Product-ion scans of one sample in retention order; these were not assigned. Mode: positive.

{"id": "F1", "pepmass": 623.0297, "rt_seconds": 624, "peakList": [[540.0031, 999], [623.0337, 982], [477.9878, 412], [558.0104, 378], [353.9563, 296], [455.9888, 282], [413.9773, 250], [475.9872, 207], [415.9729, 200], [393.9707, 140]]}

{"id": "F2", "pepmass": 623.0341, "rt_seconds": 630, "peakList": [[540.0056, 999], [623.0355, 935], [477.9920, 261], [558.0151, 251], [455.9904, 247], [475.9912, 231], [393.9770, 207], [415.9724, 189], [331.9527, 170], [204.9786, 130]]}

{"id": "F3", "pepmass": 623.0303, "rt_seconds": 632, "peakList": [[540.0035, 999], [623.0335, 792], [413.9719, 383], [393.9662, 373], [475.9913, 362], [331.9537, 361], [477.9856, 256], [558.0161, 218], [455.9793, 216], [353.9570, 159]]}

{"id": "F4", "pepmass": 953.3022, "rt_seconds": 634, "peakList": [[237.0781, 999], [238.0800, 279], [239.0768, 164], [299.0617, 39], [311.0897, 35], [163.0624, 30], [225.0388, 23], [291.1553, 22], [147.0794, 21], [240.0709, 20]]}

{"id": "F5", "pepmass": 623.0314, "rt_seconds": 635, "peakList": [[540.0021, 999], [623.0313, 830], [477.9846, 478], [475.9939, 230], [413.9724, 196], [415.9718, 181], [393.9688, 169], [558.0115, 168], [455.9906, 164], [289.9407, 127]]}

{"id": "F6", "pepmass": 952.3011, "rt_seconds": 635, "peakList": [[237.0790, 999], [238.0787, 196], [239.0759, 103], [311.1035, 67]]}

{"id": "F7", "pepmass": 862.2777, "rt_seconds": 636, "peakList": [[237.0787, 999], [238.0797, 316], [239.0784, 147], [313.0928, 64], [311.1035, 54], [168.0622, 47], [299.0681, 46], [123.0840, 35], [224.0512, 30], [109.1024, 28]]}

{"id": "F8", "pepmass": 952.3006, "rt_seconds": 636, "peakList": [[237.0786, 999], [238.0788, 198], [239.0782, 130], [311.0861, 56], [181.0729, 46], [223.0617, 28], [241.1038, 22], [240.0765, 22]]}

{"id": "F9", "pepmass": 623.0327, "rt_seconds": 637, "peakList": [[623.0367, 999], [540.0090, 885], [558.0136, 537], [477.9912, 466], [393.9701, 357], [413.9750, 327], [415.9737, 264], [540.9987, 225], [455.9868, 178], [331.9512, 161]]}

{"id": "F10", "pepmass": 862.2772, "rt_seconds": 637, "peakList": [[237.0792, 999], [238.0820, 255], [311.0934, 130], [239.0807, 104], [167.0548, 40], [223.0647, 36], [181.0706, 28], [255.0921, 28]]}

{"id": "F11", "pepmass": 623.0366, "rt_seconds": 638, "peakList": [[540.0067, 999], [623.0320, 734], [477.9868, 411], [558.0187, 388], [455.9854, 255], [413.9738, 252], [415.9645, 210], [475.9939, 197], [393.9694, 183], [457.9805, 122]]}

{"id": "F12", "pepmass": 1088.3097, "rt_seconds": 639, "peakList": [[355.0697, 999], [237.0779, 856], [359.0247, 607], [299.0614, 555], [356.0705, 462], [371.1031, 453], [429.0903, 446], [357.0680, 399], [372.1023, 310], [239.0942, 307]]}

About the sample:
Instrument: maXis
Run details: extract: methanol (100%); method: C18 reversed phase LC, maXis Q-TOF, ESI positive; material: standard mix: sulfamethazine, sulfamethizole, sulfachloropyridazine, sulfadimethoxine, amitriptyline, coumarin; run type: standard
Data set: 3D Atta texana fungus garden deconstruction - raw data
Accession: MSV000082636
